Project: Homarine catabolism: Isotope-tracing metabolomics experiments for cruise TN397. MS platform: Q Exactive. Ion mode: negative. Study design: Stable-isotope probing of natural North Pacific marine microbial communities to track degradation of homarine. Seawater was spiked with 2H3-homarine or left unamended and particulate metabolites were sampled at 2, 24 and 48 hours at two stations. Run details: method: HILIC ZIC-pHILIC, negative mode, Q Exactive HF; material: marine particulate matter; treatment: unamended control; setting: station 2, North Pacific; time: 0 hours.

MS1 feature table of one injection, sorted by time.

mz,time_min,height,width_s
203.0570,15.80,5.7e4,18
192.0774,15.80,4.9e4,11
164.0569,15.80,4.6e4,7
201.0889,15.80,4.3e4,11
199.0621,15.82,7.6e4,18
143.0354,15.82,7.6e4,34
165.0408,15.82,6.9e4,42
149.0460,15.83,3.4e5,34
97.0032,15.83,8.1e4,67
194.9303,15.83,7.6e4,31
108.0444,15.83,7.5e4,46
115.0502,15.83,7.4e4,45
227.0577,15.83,6.7e4,12
219.0883,15.83,5.2e4,15
84.0192,15.85,2.5e5,35
94.0035,15.85,1.6e5,29
83.0320,15.85,5.7e4,10
137.0710,15.86,6.2e4,32
127.0139,15.86,5.6e4,44
239.8713,15.86,4.8e4,7
240.8708,15.88,1.1e5,13
61.0057,15.88,7.6e4,9
237.8709,15.88,6.2e4,23
127.0391,15.88,5.3e4,8
386.0340,15.88,4.9e4,10
114.0550,15.88,4.3e4,16
150.0664,15.90,5.4e5,38
175.0619,15.90,4.9e5,49
121.0397,15.90,4.8e5,42
99.0189,15.90,4.5e5,195
162.0665,15.90,4.3e5,34
186.0779,15.90,4.0e5,35
108.0556,15.90,2.4e5,33
161.0461,15.90,2.4e5,41
134.0714,15.90,2.2e5,34
140.0456,15.90,2.1e5,34
202.0731,15.90,2.0e5,34
117.0197,15.90,1.6e5,18
174.0779,15.90,1.5e5,10
150.0300,15.90,1.4e5,34
137.0460,15.90,1.4e5,11
210.0783,15.90,1.3e5,38
61.0270,15.90,1.1e5,11
180.0772,15.90,9.1e4,15
204.0887,15.90,9.0e4,57
126.0299,15.90,9.0e4,32
213.0895,15.90,7.7e4,4
141.0296,15.90,7.5e4,21
85.0032,15.90,7.5e4,31
234.8721,15.90,7.3e4,10
118.0036,15.90,7.2e4,15
99.0553,15.90,6.8e4,32
153.0297,15.90,6.6e4,65
167.0568,15.90,6.5e4,16
102.0185,15.90,6.3e4,19
93.0002,15.90,6.2e4,19
112.0505,15.90,6.1e4,29
185.0463,15.90,6.0e4,13
155.0454,15.90,6.0e4,6
158.0545,15.90,5.8e4,43
255.1000,15.90,5.5e4,44
182.0563,15.90,5.4e4,14
119.0434,15.90,5.1e4,20
144.0195,15.90,5.0e4,19
96.0556,15.91,2.7e5,97
173.0826,15.91,2.3e5,34
96.0080,15.91,1.9e5,27
164.0458,15.91,1.7e5,34
94.0399,15.91,1.1e5,33
205.0727,15.91,9.4e4,17
238.8700,15.91,7.7e4,18
228.0697,15.91,6.5e4,51
125.0710,15.91,6.1e4,37
149.0824,15.91,5.5e4,19
162.8926,15.91,4.9e4,10
227.1048,15.91,4.8e4,15
126.0662,15.91,4.5e4,8
61.0038,15.93,8.4e4,26
177.0411,15.93,6.9e4,41
119.0478,15.93,6.2e4,31
226.0734,15.93,5.4e4,13
213.0736,15.94,1.2e5,4
193.0727,15.94,1.1e5,27
102.0549,15.94,7.4e4,62
217.0727,15.94,6.9e4,19
207.0884,15.94,6.3e4,20
146.0463,15.94,6.2e4,65
125.0539,15.94,4.9e4,5
132.9833,15.97,2.2e5,37
157.0114,15.97,5.8e4,46
181.0726,15.97,4.5e4,8
100.0393,15.99,1.6e5,141
188.0936,15.99,7.2e4,16
69.0163,15.99,5.6e4,8
106.0970,15.99,4.8e4,5
211.9115,16.01,8.5e4,4
82.9598,16.01,6.6e4,87
212.2354,16.01,6.3e4,6
61.9695,16.01,6.3e4,4
105.9822,16.01,5.8e4,6
